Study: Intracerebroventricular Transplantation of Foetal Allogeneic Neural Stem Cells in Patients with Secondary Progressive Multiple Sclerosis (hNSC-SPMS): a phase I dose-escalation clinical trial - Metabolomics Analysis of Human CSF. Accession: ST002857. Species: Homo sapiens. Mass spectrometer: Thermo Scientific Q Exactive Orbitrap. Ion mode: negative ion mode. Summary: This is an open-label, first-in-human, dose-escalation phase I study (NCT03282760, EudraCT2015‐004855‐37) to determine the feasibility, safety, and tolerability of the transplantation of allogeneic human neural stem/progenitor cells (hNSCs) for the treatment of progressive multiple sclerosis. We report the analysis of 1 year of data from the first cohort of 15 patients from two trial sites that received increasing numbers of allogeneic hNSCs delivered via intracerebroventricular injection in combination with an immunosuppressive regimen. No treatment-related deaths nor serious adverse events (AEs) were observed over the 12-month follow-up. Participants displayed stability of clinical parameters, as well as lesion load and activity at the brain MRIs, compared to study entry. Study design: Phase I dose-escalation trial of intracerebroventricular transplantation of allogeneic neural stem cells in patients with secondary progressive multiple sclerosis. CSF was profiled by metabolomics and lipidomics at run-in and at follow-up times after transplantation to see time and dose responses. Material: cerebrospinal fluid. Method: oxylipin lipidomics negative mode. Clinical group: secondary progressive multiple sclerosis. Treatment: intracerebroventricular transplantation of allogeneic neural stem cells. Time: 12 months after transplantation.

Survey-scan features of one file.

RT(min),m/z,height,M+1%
4.03,133.068,1.5e5,-
4.03,381.054,1.5e5,42
4.03,240.064,1.3e5,-
4.03,416.002,1.2e5,30
4.03,435.296,8.3e4,-
4.03,264.984,6.6e4,-
4.03,415.003,4.4e4,-
4.03,343.053,4.4e4,-
4.03,287.222,3.8e4,-
4.03,455.985,3.4e4,-
4.03,457.969,3.3e4,-
4.03,474.964,3.0e4,-
4.03,429.047,2.6e4,-
4.03,295.137,2.5e4,-
4.03,430.317,2.3e4,-
4.03,239.165,2.3e4,-
4.03,447.972,2.2e4,-
4.03,237.044,2.2e4,-
4.03,174.001,2.2e4,-
4.04,224.031,2.6e5,-
4.04,297.582,2.1e5,21
4.04,312.497,2.0e5,-
4.04,296.509,1.1e5,-
4.04,451.023,8.9e4,-
4.04,313.496,6.6e4,-
4.04,314.489,3.4e4,-
4.04,525.041,3.1e4,-
4.04,114.018,2.4e4,-
4.04,223.376,6.5e4,-
4.04,239.445,3.4e4,-
4.04,434.991,2.1e4,-
4.05,373.260,3.6e4,-
4.05,437.291,2.4e4,-
4.05,127.038,2.1e4,-
4.05,238.676,2.1e4,-
4.06,451.041,3.8e4,-
4.06,285.134,2.3e4,-
4.06,647.344,2.3e4,-
4.06,163.087,2.1e4,-
4.06,495.049,2.7e5,43
4.06,449.043,1.7e5,-
4.06,485.020,3.6e4,-
4.06,428.301,3.0e4,-
4.06,541.037,2.1e4,-
4.07,393.104,2.8e4,-
4.07,385.081,2.8e4,-
4.07,283.138,2.3e4,-
4.08,389.255,2.9e4,-
4.08,213.113,2.4e4,-
4.08,744.141,2.4e4,-
4.09,277.181,5.6e4,-
4.09,371.244,5.5e4,-
4.10,412.307,7.3e4,-
4.10,209.012,6.0e4,-
4.10,315.181,5.3e4,-
4.10,365.035,2.3e4,-
4.11,425.053,1.3e5,32
4.11,215.165,8.7e4,19
4.11,569.171,7.9e4,29
4.11,302.022,4.5e4,-
4.11,323.147,3.3e4,-
4.11,431.033,2.4e5,34
4.11,419.051,1.5e5,30
4.11,255.160,1.3e5,21
4.11,301.006,1.1e5,-
4.11,747.376,9.8e4,44
4.11,315.022,8.0e4,-
4.11,367.014,4.5e4,-
4.11,302.005,2.2e4,-
4.11,309.207,2.1e4,-
4.11,307.190,2.0e4,-
4.12,247.170,5.5e4,-
4.12,286.210,2.3e4,-
4.12,391.285,6.8e4,-
4.12,329.074,4.0e4,-
4.13,525.041,5.4e4,34
4.13,222.683,3.0e4,-
4.14,431.318,5.1e4,28
4.14,300.218,3.7e4,-
4.14,477.323,2.5e4,-
4.14,127.038,2.2e4,-
4.14,393.151,6.8e4,-
4.14,315.134,3.2e4,-
4.14,387.134,2.2e4,-
4.15,475.307,1.4e5,34
4.15,497.289,9.0e4,27
4.15,277.145,8.3e4,-
4.15,465.278,3.6e4,-
4.15,405.107,2.1e4,-
4.16,311.063,4.9e4,-
4.16,575.070,2.3e4,-
4.17,387.239,6.7e4,27
4.17,199.170,4.9e4,-
4.17,289.937,4.5e4,-
4.17,144.065,2.5e4,-
4.17,453.037,2.4e4,-
4.18,304.964,1.9e5,-
4.18,423.010,1.8e5,29
4.18,232.924,8.5e4,-
4.18,495.049,7.8e4,34
4.18,627.037,7.1e4,48
4.18,557.086,6.9e4,43
4.18,512.979,6.2e4,-
4.18,375.146,5.6e4,-
4.18,350.970,5.0e4,-
4.18,347.011,4.8e4,-
4.18,305.964,4.1e4,-
4.18,274.972,4.0e4,-
4.18,434.963,3.5e4,-
4.18,507.028,3.3e4,-
4.18,530.050,2.9e4,-
4.18,380.997,2.4e4,-
4.18,581.048,2.2e4,-
4.18,436.959,2.0e4,-
4.18,467.054,2.0e4,-
4.18,127.039,2.4e4,-
4.18,313.181,2.3e4,-
4.19,303.989,4.3e4,-
4.20,507.224,2.9e4,-
4.20,385.307,2.4e4,-
4.20,271.228,1.5e5,21
4.20,795.376,2.5e4,72
4.21,292.995,3.3e4,-
4.21,391.270,2.7e4,-
4.21,256.236,2.3e4,-
4.22,425.053,2.1e5,28
4.22,333.137,2.0e5,20
4.22,479.108,3.7e4,-
4.22,437.079,2.1e4,-
4.22,226.987,6.4e4,-
4.22,302.022,4.7e4,-
4.22,222.683,4.0e4,-
4.22,367.014,3.6e4,-
4.22,269.034,2.1e4,-
4.23,349.055,9.5e4,22
4.23,291.016,8.7e4,-
4.23,283.086,8.6e4,-
4.23,240.064,8.1e4,-
4.23,233.028,5.5e4,-
4.23,323.107,3.1e4,-
4.23,439.054,3.0e4,-
4.24,222.678,6.2e4,-
4.24,451.229,3.0e4,-
4.24,355.112,2.7e4,-
4.24,383.242,1.6e5,22
4.24,223.376,5.9e4,-
4.24,373.213,2.5e4,-
4.24,351.231,2.3e4,-
4.25,243.197,4.3e4,-
4.25,146.938,2.0e4,-
4.25,559.385,6.4e4,34
4.25,319.122,2.2e4,-
4.26,284.974,6.8e4,-
4.27,445.085,3.1e5,35
4.27,499.072,2.0e5,38
4.27,509.101,1.5e5,40
4.27,463.096,1.3e5,37
4.27,313.239,7.9e4,19
4.27,243.036,4.7e4,-
4.27,229.180,4.4e4,-
4.27,414.323,3.4e4,-
4.27,223.379,2.2e4,-
4.27,553.127,4.6e4,-
4.28,375.025,1.3e5,30
4.28,365.140,1.0e5,19
4.28,441.033,3.3e4,-
4.28,127.086,2.6e4,-
4.29,527.021,2.8e5,47
4.29,357.014,1.4e5,-
4.29,573.026,7.8e4,45
4.29,436.971,7.8e4,33
4.29,409.022,7.0e4,25
4.29,562.998,3.9e4,54
4.29,377.039,3.8e4,-
4.29,171.138,3.3e4,-
4.29,595.009,2.6e4,-
4.29,365.231,2.5e4,-
4.29,391.270,2.5e4,-
4.29,509.010,2.2e4,-
4.29,297.244,2.6e5,18
4.29,167.019,2.0e5,-
4.29,168.019,2.2e4,-
4.30,485.020,4.3e4,38
4.30,299.223,3.8e4,-
4.30,195.014,3.1e4,-
4.31,307.047,5.6e4,-
4.31,365.035,3.1e4,-
4.31,283.228,2.1e4,-
4.32,433.012,3.5e4,-
4.32,479.018,2.9e4,-
4.32,283.994,2.0e4,-
4.32,373.063,4.2e4,-
4.32,326.187,3.4e4,-
4.33,300.026,2.7e5,-
4.33,301.023,2.1e5,-
4.33,415.318,6.9e4,32
4.33,425.054,6.7e4,-
4.33,242.038,5.8e4,-
4.33,525.041,4.0e4,44
4.33,519.103,3.7e4,-
4.33,363.077,3.1e4,-
4.33,558.017,3.1e4,-
4.33,427.050,2.9e4,-
4.33,472.339,2.3e4,-
4.33,416.002,2.3e4,-
4.33,541.037,2.1e4,-
4.33,479.108,2.0e4,-
4.34,317.071,1.4e5,-
4.34,627.165,1.2e5,48
4.34,312.498,9.2e4,-
4.34,269.034,7.5e4,-
4.34,381.054,5.8e4,36
4.34,403.110,5.1e4,-
4.34,292.995,3.4e4,-
4.34,428.301,2.8e4,-
4.34,353.049,2.2e4,-
4.34,458.001,2.2e4,-
4.34,415.004,2.2e4,-
4.34,463.059,1.2e5,36
4.34,313.658,1.1e5,29
4.34,517.046,6.3e4,42
4.34,459.007,5.5e4,-
4.34,318.980,3.3e4,-
4.34,527.075,3.2e4,-
4.34,413.003,2.2e4,-
4.34,359.795,2.1e4,-
4.34,127.039,2.0e4,-
4.35,312.506,5.8e4,-
4.35,437.025,2.9e4,-
4.35,239.445,2.0e4,-
4.35,409.273,1.2e5,22
4.35,456.345,3.0e4,-
4.36,521.083,2.2e5,46
4.36,585.099,9.8e4,42
4.36,575.070,7.5e4,41
4.36,226.987,5.7e4,-
4.36,449.061,3.8e4,-
4.36,291.161,3.4e4,-
4.36,367.014,2.7e4,-
4.36,373.185,2.5e4,-
4.36,785.507,2.4e4,-
4.37,448.065,6.4e4,-
4.37,435.296,2.9e4,-
4.37,407.257,1.2e5,22
4.38,435.082,1.6e5,37
4.38,632.036,1.4e5,41
4.38,233.028,1.2e5,-
4.39,427.068,1.4e5,-
4.39,152.967,1.3e5,-
4.39,178.098,9.5e4,-
4.39,477.129,8.7e4,-
4.39,532.020,7.1e4,-
4.39,143.045,6.8e4,-
4.40,137.026,3.0e5,-
4.40,153.002,2.2e5,-
4.40,224.031,2.1e5,-
4.40,165.816,2.0e5,-
4.40,166.262,1.8e5,-
4.40,301.005,1.5e5,-
4.40,166.811,1.3e5,-
4.40,179.019,1.3e5,-
4.40,169.016,1.3e5,-
4.40,136.972,1.2e5,-
4.40,132.976,1.2e5,-
4.40,151.987,9.5e4,-
4.40,195.014,8.6e4,-
4.40,731.177,7.2e4,-
4.40,455.072,6.7e4,-
4.40,594.123,6.3e4,-
4.40,226.007,5.3e4,-
4.40,377.273,3.0e5,18
4.40,357.014,2.9e5,29
4.40,358.993,1.2e5,-
4.40,193.035,1.1e5,-
4.40,101.932,7.6e4,-
4.40,487.021,7.6e4,-
4.40,212.045,7.3e4,-
4.40,138.055,5.4e4,-
4.41,168.019,2.0e5,-
4.41,166.775,8.0e4,-
4.41,505.052,7.2e4,-
4.41,213.043,6.5e4,-
4.41,165.493,6.4e4,-
4.41,148.000,4.7e4,-
4.41,155.082,7.7e4,-
4.41,315.058,7.2e4,-
4.41,729.364,4.5e4,-
4.42,221.154,1.9e5,-
4.42,131.034,4.6e4,-
4.42,159.893,4.6e4,-
4.43,165.100,1.4e5,-
4.43,349.236,6.6e4,-
4.43,241.181,5.6e4,-
4.43,541.036,3.9e4,-
4.43,414.322,3.1e4,-
4.43,250.145,1.4e5,-
4.43,149.060,5.5e4,-
4.43,156.894,4.3e4,-
4.43,270.216,3.8e4,-
4.43,160.892,3.8e4,-
4.43,165.818,3.0e4,-
4.43,149.818,2.9e4,-
4.43,289.937,2.6e4,-
4.43,151.199,2.2e4,-
4.44,463.234,5.7e4,-
4.44,499.090,4.7e4,-
4.44,159.065,4.4e4,-
4.44,493.070,3.0e4,-
4.44,645.066,2.4e5,59
4.44,420.305,1.5e5,-
4.44,635.037,1.5e5,38
4.44,523.062,9.2e4,55
4.44,240.064,8.9e4,-
4.44,271.228,7.8e4,-
4.44,242.055,3.7e4,-
4.45,215.009,4.0e4,-
4.45,161.045,2.1e4,-
4.46,279.164,2.7e5,-
4.46,388.282,2.0e5,-
4.46,180.972,1.4e5,-
4.46,369.127,7.4e4,-
4.46,507.104,7.3e4,-
4.46,473.109,6.2e4,-
4.46,641.107,5.4e4,-
4.46,227.165,3.9e4,-
4.46,171.065,3.2e4,-
4.47,452.072,3.1e5,24
4.47,226.986,2.6e5,-
4.47,208.975,2.5e5,-
4.47,388.270,2.2e5,-
4.47,465.055,2.1e5,28
4.47,274.972,1.8e5,-
4.47,457.051,1.4e5,-
4.47,434.129,1.2e5,-
4.47,583.433,1.2e5,-
4.47,287.044,1.1e5,-
4.47,718.105,8.6e4,-
4.47,541.092,7.7e4,-
4.47,388.866,6.9e4,-
4.47,302.985,6.1e4,-
4.47,474.094,5.7e4,-
4.47,102.779,5.0e4,-
4.47,347.012,3.0e5,-
4.47,465.092,2.5e5,32
4.47,761.151,2.2e5,50
4.47,491.999,2.1e5,-
4.47,689.112,2.0e5,64
4.47,477.093,2.0e5,-
4.47,350.971,1.9e5,-
4.47,539.094,1.9e5,-
4.47,346.031,1.8e5,-
4.47,301.006,1.7e5,18
4.47,347.028,1.6e5,-
4.47,527.020,1.5e5,29
4.47,487.054,1.5e5,-
4.47,492.997,1.5e5,42
4.47,361.081,1.4e5,-
4.47,488.108,1.3e5,-
4.47,363.042,1.3e5,-
4.47,103.039,1.3e5,-
4.47,491.090,1.2e5,-
4.47,540.094,1.2e5,-
4.47,667.048,1.2e5,-
4.47,478.090,1.1e5,-
4.47,717.106,1.1e5,-
4.47,389.277,1.1e5,-
4.47,282.987,1.0e5,-
4.47,244.997,1.0e5,-
4.47,417.071,9.7e4,-
4.47,489.109,8.5e4,-
4.47,266.963,8.4e4,-
4.47,128.958,7.9e4,-
4.47,569.067,7.4e4,-
4.47,473.029,7.0e4,-
4.47,431.124,7.0e4,-
4.47,233.924,6.9e4,-
4.47,503.049,6.6e4,-
4.47,443.012,6.2e4,-
4.47,102.955,5.9e4,-
4.47,491.107,5.8e4,-
4.47,159.978,5.6e4,-
4.47,484.060,5.1e4,-
4.47,348.010,3.9e4,-
4.47,256.236,3.2e4,-
4.47,125.034,3.0e4,-
4.48,353.201,2.0e5,-
4.48,507.139,1.5e5,31
4.48,469.043,9.6e4,-
4.48,483.059,9.4e4,-
4.48,525.039,7.6e4,-
4.48,526.040,6.9e4,-
4.48,302.023,6.2e4,-
4.48,519.140,6.0e4,-
4.48,145.086,5.4e4,-
4.48,154.946,5.0e4,-
4.48,183.011,3.6e4,-
4.48,127.038,3.5e4,-
4.48,104.952,3.3e4,-
4.48,503.069,2.0e5,39
4.48,433.013,9.8e4,-
